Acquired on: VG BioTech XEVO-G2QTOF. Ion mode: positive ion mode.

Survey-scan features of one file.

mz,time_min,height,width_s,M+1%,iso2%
169.979,0.09,1.7e2,3,-,-
145.926,0.09,1.6e2,3,-,-
107.949,0.10,1.5e2,3,-,-
142.957,0.10,1.4e2,2,-,-
96.960,0.11,1.4e2,2,-,-
128.952,0.12,3.7e2,2,-,-
145.930,0.12,1.5e2,5,-,-
142.963,0.13,2.2e2,2,-,-
140.995,0.13,1.4e2,2,-,-
156.967,0.13,1.4e2,4,-,-
117.934,0.14,2.0e2,3,-,-
139.961,0.14,2.0e2,2,-,-
97.969,0.16,1.7e2,4,-,-
135.947,0.16,5.1e2,3,-,-
145.928,0.16,1.3e2,5,-,-
182.958,0.16,1.3e2,3,-,-
149.934,0.20,1.7e2,4,-,-
146.937,0.20,1.2e2,5,-,-
184.979,0.21,1.3e2,4,-,-
139.966,0.21,1.6e2,4,-,-
156.964,0.24,1.3e2,9,-,-
145.953,0.24,1.2e2,2,-,-
184.985,0.25,2.7e2,7,-,-
159.965,0.25,2.4e2,3,-,-
96.959,0.27,1.2e2,1,-,-
97.970,0.27,1.9e2,2,-,-
145.932,0.28,1.6e2,2,-,-
171.994,0.28,1.4e2,3,-,-
180.992,0.28,1.1e2,2,-,-
107.947,0.30,2.0e2,4,-,-
107.952,0.31,1.7e2,2,-,-
154.988,0.31,1.2e2,3,-,-
145.928,0.32,2.2e2,4,-,-
136.954,0.32,1.5e2,5,-,-
96.959,0.32,1.7e2,3,-,-
145.956,0.36,1.2e2,6,-,-
107.952,0.36,2.3e2,2,-,-
139.961,0.37,1.9e2,7,-,-
97.968,0.37,1.7e2,2,-,-
130.005,0.38,1.1e2,2,-,-
96.961,0.39,1.5e2,2,-,-
163.937,0.39,2.1e2,2,-,-
186.981,0.39,1.3e2,3,-,-
113.965,0.40,3.0e2,5,-,-
139.965,0.40,1.6e2,3,-,-
149.931,0.40,1.3e2,2,-,-
107.951,0.40,2.1e2,4,-,-
163.945,0.40,1.2e2,3,-,-
159.969,0.41,3.1e2,9,-,-
184.958,0.41,1.7e2,1,-,-
199.990,0.41,1.2e2,2,-,-
118.942,0.41,3.1e2,4,-,-
128.952,0.42,4.1e2,7,-,-
142.959,0.42,2.2e2,3,-,-
97.969,0.43,1.4e2,2,-,-
184.984,0.43,1.7e2,5,-,-
142.963,0.43,1.6e2,3,-,-
171.990,0.43,1.6e2,2,-,-
96.961,0.44,1.5e2,3,-,-
158.002,0.44,1.3e2,3,-,-
145.953,0.45,1.3e2,2,-,-
159.960,0.45,2.0e2,4,-,-
182.984,0.46,4.6e2,6,-,-
159.965,0.46,3.1e2,6,-,-
163.940,0.46,2.5e2,11,-,-
154.990,0.46,1.2e2,5,-,-
117.934,0.47,2.0e2,6,-,-
184.981,0.47,1.8e2,5,-,-
143.958,0.51,2.9e2,6,-,-
107.953,0.51,1.4e2,3,-,-
117.929,0.52,1.2e2,5,-,-
128.950,0.53,4.8e2,11,-,-
145.930,0.53,1.7e2,5,-,-
171.994,0.54,1.2e2,5,-,-
147.930,0.54,1.7e2,2,-,-
142.957,0.55,2.3e2,3,-,-
171.989,0.55,2.0e2,2,-,-
145.950,0.55,1.4e2,2,-,-
149.936,0.55,1.2e2,2,-,-
169.977,0.57,1.4e2,2,-,-
142.964,0.57,1.3e2,3,-,-
143.960,0.57,2.8e2,9,-,-
153.129,0.58,1.2e2,1,-,-
158.003,0.60,1.2e2,5,-,-
169.972,0.61,1.3e2,5,-,-
142.960,0.61,2.0e2,3,-,-
97.969,0.61,1.9e2,4,-,-
184.987,0.62,2.1e2,6,-,-
156.966,0.62,1.5e2,4,-,-
117.934,0.63,1.7e2,5,-,-
118.944,0.63,1.4e2,4,-,-
182.959,0.66,1.2e2,4,-,-
135.946,0.66,4.2e2,4,-,-
154.990,0.66,1.4e2,3,-,-
125.988,0.66,1.2e2,3,-,-
171.993,0.67,1.9e2,3,-,-
139.963,0.67,1.4e2,4,-,-
161.969,0.67,1.4e2,6,-,-
159.963,0.67,3.0e2,2,-,-
147.932,0.67,1.4e2,4,-,-
117.931,0.69,1.7e2,2,-,-
142.964,0.69,1.4e2,2,-,-
82.536,0.73,5.3e2,5,-,-
82.013,0.73,5.3e2,5,-,-
243.995,0.73,4.7e2,5,-,-
66.020,0.73,3.7e2,5,-,-
107.000,0.73,3.6e2,5,-,-
287.960,0.75,5.0e2,5,-,-
726.877,0.75,4.6e2,5,-,-
195.996,0.75,1.6e2,6,-,-
142.086,0.86,5.2e2,3,-,-
198.123,0.86,4.3e2,4,-,-
133.061,0.86,3.4e2,3,-,-
106.049,0.86,2.6e2,8,-,-
169.049,0.88,1.5e2,12,-,-
652.241,0.94,5.3e2,6,-,-
161.095,0.94,5.1e2,5,-,-
432.170,0.94,3.4e2,8,-,-
462.177,0.94,2.5e2,5,-,-
133.053,0.94,2.3e2,6,-,-
173.020,0.94,1.9e2,7,-,-
87.044,0.94,1.8e2,7,-,-
363.071,0.95,5.1e2,3,-,-
150.075,0.95,4.3e2,7,-,-
204.123,0.95,4.2e2,5,-,-
271.081,0.95,4.0e2,4,-,-
264.071,0.95,3.2e2,4,-,-
166.085,0.95,3.2e2,11,-,-
652.225,0.95,2.8e2,7,-,-
112.075,0.95,2.7e2,7,-,-
606.195,0.95,2.5e2,4,-,-
333.083,0.95,2.5e2,5,-,-
448.174,0.95,2.4e2,6,-,-
171.114,0.95,2.2e2,7,-,-
170.081,0.95,1.2e2,8,-,-
294.005,0.97,4.6e2,4,-,-
664.112,0.97,4.0e2,7,-,-
220.114,0.97,3.4e2,6,-,-
476.173,0.97,2.8e2,11,-,-
200.165,0.97,2.8e2,5,-,-
545.130,0.97,2.7e2,9,-,-
219.133,0.97,2.7e2,4,-,-
217.119,0.97,2.5e2,4,-,-
172.096,0.97,2.4e2,13,-,-
202.144,0.97,2.3e2,6,-,-
192.047,0.97,2.3e2,7,-,-
370.083,0.97,2.2e2,5,-,-
295.097,0.97,2.0e2,8,-,-
350.142,0.97,1.7e2,4,-,-
405.011,0.99,5.0e2,10,-,-
98.983,0.99,4.8e2,12,-,-
137.061,0.99,4.4e2,6,-,-
476.154,0.99,3.9e2,3,-,-
146.045,0.99,2.2e2,7,-,-
186.109,0.99,2.0e2,4,-,-
95.047,0.99,1.7e2,10,-,-
215.139,0.99,1.6e2,8,-,-
203.055,0.99,1.2e2,10,-,-
72.081,1.00,4.5e2,6,-,-
837.133,1.00,3.2e2,7,-,-
273.079,1.00,2.4e2,7,-,-
463.064,1.00,2.2e2,9,-,-
332.558,1.00,2.0e2,9,-,-
131.124,1.00,1.9e2,4,-,-
353.075,1.00,1.4e2,7,-,-
378.022,1.00,1.2e2,6,-,-
397.034,1.02,2.4e2,6,-,-
242.139,1.02,1.7e2,7,-,-
495.012,1.05,4.4e2,5,-,-
172.063,1.05,2.1e2,7,-,-
216.969,1.05,1.6e2,10,-,-
464.063,1.05,1.2e2,6,-,-
172.059,1.06,3.5e2,8,-,-
463.052,1.06,2.3e2,5,-,-
131.031,1.06,1.5e2,2,-,-
161.065,1.07,2.2e2,2,-,-
144.981,1.07,2.2e2,7,-,-
128.949,1.07,1.8e2,9,-,-
277.932,1.07,4.5e2,6,-,-
291.019,1.07,3.6e2,4,-,-
495.007,1.07,2.9e2,5,-,-
202.070,1.07,1.4e2,9,-,-
236.154,1.08,3.5e2,6,-,-
89.022,1.08,3.4e2,5,-,-
233.983,1.08,1.6e2,7,-,-
175.025,1.09,2.3e2,10,-,-
188.085,1.09,2.2e2,3,-,-
261.042,1.09,1.9e2,5,-,-
368.000,1.09,1.6e2,6,-,-
394.989,1.09,1.5e2,3,-,-
69.032,1.09,1.2e2,3,-,-
344.095,1.09,2.8e2,4,-,-
495.018,1.09,1.9e2,3,-,-
229.977,1.09,1.8e2,2,-,-
142.051,1.09,1.1e2,2,-,-
286.922,1.10,2.7e2,3,-,-
101.023,1.10,2.3e2,11,-,-
192.052,1.10,1.5e2,5,-,-
203.954,1.10,1.4e2,3,-,-
99.042,1.11,1.6e2,3,-,-
334.969,1.11,1.3e2,6,-,-
188.054,1.11,1.3e2,3,-,-
229.970,1.11,2.5e2,2,-,-
231.966,1.11,2.5e2,2,-,-
177.958,1.11,2.1e2,4,-,-
230.987,1.12,2.2e2,2,-,-
89.026,1.12,2.1e2,4,-,-
186.073,1.12,1.8e2,3,-,-
382.069,1.12,1.1e2,4,-,-
335.973,1.12,5.2e2,3,-,-
159.945,1.12,2.2e2,2,-,-
275.982,1.12,2.0e2,2,-,-
322.970,1.13,4.5e2,1,-,-
379.964,1.13,2.4e2,2,-,-
161.045,1.13,2.4e2,7,-,-
286.914,1.13,1.8e2,3,-,-
146.080,1.13,1.7e2,5,-,-
160.099,1.13,1.6e2,4,-,-
150.057,1.13,1.3e2,2,-,-
139.042,1.13,1.2e2,4,-,-
115.042,1.13,3.5e2,3,-,-
98.988,1.14,1.6e2,4,-,-
131.034,1.14,1.3e2,3,-,-
124.037,1.15,2.3e2,2,-,-
349.959,1.15,1.2e2,3,-,-
382.020,1.15,2.1e2,3,-,-
285.909,1.15,2.1e2,1,-,-
203.952,1.15,1.3e2,4,-,-
128.951,1.15,3.2e2,6,-,-
171.028,1.15,2.5e2,9,-,-
145.051,1.15,1.6e2,7,-,-
391.970,1.15,1.3e2,6,-,-
426.015,1.15,1.1e2,9,-,-
337.086,1.16,2.3e2,2,-,-
162.073,1.16,1.6e2,9,-,-
242.984,1.16,1.3e2,6,-,-
113.962,1.17,1.9e2,10,-,-
202.950,1.17,4.1e2,9,-,-
188.093,1.17,3.9e2,9,-,-
198.146,1.17,2.7e2,6,-,-
408.002,1.17,1.6e2,9,-,-
344.923,1.17,1.5e2,5,-,-
120.065,1.17,1.2e2,9,-,-
277.069,1.17,1.2e2,6,-,-
451.985,1.20,2.7e2,6,-,-
72.081,1.20,2.1e2,5,-,-
128.069,1.21,4.8e2,4,-,-
201.960,1.21,3.1e2,6,-,-
544.077,1.21,2.5e2,6,-,-
232.118,1.21,2.4e2,4,-,-
215.018,1.21,2.1e2,5,-,-
173.960,1.21,2.1e2,6,-,-
382.014,1.21,1.3e2,4,-,-
146.115,1.22,4.0e2,6,-,-
407.028,1.22,3.9e2,5,-,-
188.089,1.22,1.7e2,3,-,-
124.037,1.23,4.3e2,7,-,-
140.007,1.23,3.0e2,5,-,-
451.993,1.23,1.5e2,13,-,-
146.093,1.24,5.4e2,3,-,-
588.073,1.24,1.7e2,6,-,-
391.986,1.25,1.2e2,8,-,-
143.035,1.26,3.6e2,7,-,-
130.047,1.26,3.4e2,3,-,-
204.088,1.26,1.6e2,6,-,-
172.011,1.27,1.2e2,9,-,-
352.045,1.28,2.1e2,6,-,-
158.118,1.28,1.2e2,7,-,-
500.082,1.29,2.8e2,4,-,-
145.049,1.29,2.0e2,18,-,-
177.039,1.29,1.9e2,5,-,-
348.068,1.29,1.6e2,4,-,-
109.026,1.29,1.3e2,3,-,-
241.152,1.29,1.2e2,5,-,-
204.122,1.29,4.4e2,5,-,-
142.083,1.29,1.1e2,5,-,-
335.942,1.30,5.2e2,21,-,-
166.085,1.30,2.2e2,5,-,-
382.027,1.30,1.4e2,5,-,-
514.070,1.30,1.3e2,9,-,-
113.965,1.30,1.2e2,5,-,-
141.018,1.31,1.6e2,7,-,-
150.058,1.34,3.7e2,5,-,-
117.054,1.34,2.7e2,5,-,-
128.949,1.34,2.2e2,6,-,-
542.050,1.34,2.0e2,7,-,-
133.034,1.34,1.6e2,6,-,-
215.143,1.34,1.6e2,7,-,-
394.979,1.34,1.3e2,5,-,-
97.029,1.34,1.2e2,6,-,-
169.035,1.35,2.8e2,6,-,-
174.074,1.35,2.7e2,9,-,-
394.989,1.35,2.2e2,2,-,-
188.125,1.35,1.9e2,4,-,-
342.175,1.35,1.4e2,4,-,-
165.053,1.35,1.2e2,5,-,-
277.033,1.36,3.7e2,12,-,-
116.071,1.36,2.6e2,5,-,-
344.083,1.36,1.7e2,1,-,-
287.976,1.36,1.7e2,5,-,-
112.011,1.36,1.4e2,14,-,-
85.029,1.36,1.2e2,19,-,-
220.118,1.37,4.2e2,10,-,-
277.065,1.37,2.1e2,7,-,-
133.028,1.37,1.6e2,1,-,-
264.959,1.37,1.4e2,5,-,-
142.123,1.37,1.3e2,5,-,-
295.102,1.37,1.3e2,4,-,-
188.129,1.37,2.4e2,2,-,-
186.113,1.37,1.4e2,8,-,-
440.025,1.37,1.3e2,5,-,-
231.096,1.37,1.2e2,5,-,-
542.061,1.38,2.0e2,9,-,-
440.063,1.38,1.5e2,8,-,-
284.134,1.38,1.2e2,5,-,-
335.934,1.39,5.0e2,5,-,-
544.073,1.39,3.1e2,15,-,-
114.055,1.39,1.8e2,10,-,-
223.062,1.39,1.5e2,3,-,-
303.151,1.39,1.4e2,3,-,-
279.105,1.39,1.4e2,9,-,-
134.048,1.39,1.1e2,4,-,-
215.140,1.41,1.4e2,4,-,-
163.059,1.41,1.4e2,10,-,-
438.990,1.42,4.2e2,2,-,-
140.005,1.42,4.0e2,9,-,-
382.022,1.42,1.4e2,4,-,-
187.939,1.42,1.3e2,7,-,-
172.097,1.42,4.5e2,8,-,-
141.959,1.42,3.4e2,5,-,-
204.034,1.42,2.4e2,5,-,-
172.008,1.42,2.0e2,7,-,-
245.947,1.42,1.8e2,8,-,-
545.083,1.42,1.7e2,7,-,-
344.189,1.42,1.4e2,9,-,-
344.098,1.42,1.3e2,6,-,-
187.985,1.42,1.2e2,3,-,-
201.955,1.43,5.3e2,14,-,-
500.085,1.43,3.6e2,6,-,-
162.074,1.43,2.8e2,8,-,-
181.052,1.43,2.3e2,6,-,-
289.972,1.43,1.3e2,6,-,-
193.034,1.45,2.6e2,5,-,-
101.059,1.45,2.2e2,7,-,-
172.010,1.45,2.0e2,6,-,-
215.013,1.45,1.5e2,7,-,-
171.028,1.45,1.3e2,10,-,-
164.073,1.48,3.7e2,10,-,-
206.009,1.48,2.7e2,8,-,-
407.039,1.48,2.6e2,6,-,-
409.025,1.48,2.5e2,5,-,-
212.008,1.48,2.2e2,5,-,-
215.019,1.48,2.1e2,5,-,-
174.110,1.48,1.8e2,4,-,-
395.979,1.48,1.6e2,8,-,-
148.059,1.49,4.5e2,18,-,-
144.100,1.49,3.2e2,7,-,-
394.979,1.49,3.0e2,7,-,-
68.997,1.49,1.3e2,10,-,-
391.983,1.50,2.3e2,7,-,-
166.087,1.50,1.3e2,8,-,-
408.025,1.50,1.3e2,7,-,-
263.957,1.51,4.5e2,8,-,-
332.563,1.51,1.8e2,6,-,-
147.928,1.51,1.3e2,4,-,-
277.071,1.52,2.1e2,6,-,-
130.963,1.53,2.0e2,2,-,-
409.031,1.53,1.5e2,7,-,-
242.065,1.54,3.6e2,5,-,-
381.083,1.54,2.5e2,5,-,-
182.084,1.54,2.3e2,5,-,-
115.036,1.54,1.4e2,3,-,-
200.166,1.55,2.2e2,2,-,-
136.074,1.55,1.3e2,3,-,-
264.959,1.55,1.2e2,5,-,-
160.107,1.57,2.9e2,7,-,-
123.054,1.57,2.4e2,6,-,-
165.056,1.57,2.2e2,2,-,-
242.068,1.57,1.8e2,7,-,-
256.125,1.57,1.5e2,3,-,-
182.081,1.58,3.4e2,8,-,-
202.956,1.58,2.2e2,8,-,-
142.087,1.58,1.2e2,6,-,-
346.129,1.58,2.2e2,4,-,-
332.567,1.58,1.9e2,8,-,-
175.019,1.58,1.8e2,4,-,-
202.951,1.62,3.7e2,9,-,-
165.053,1.62,2.2e2,3,-,-
381.080,1.62,1.8e2,8,-,-
122.067,1.62,1.6e2,4,-,-
153.043,1.62,1.6e2,4,-,-
251.642,1.62,1.6e2,3,-,-
140.008,1.62,1.2e2,3,-,-
344.088,1.63,5.3e2,6,-,-
186.957,1.63,1.9e2,5,-,-
113.963,1.63,1.7e2,9,-,-
227.142,1.63,1.4e2,2,-,-
202.180,1.63,1.3e2,1,-,-
153.040,1.64,2.7e2,8,-,-
136.073,1.64,1.9e2,1,-,-
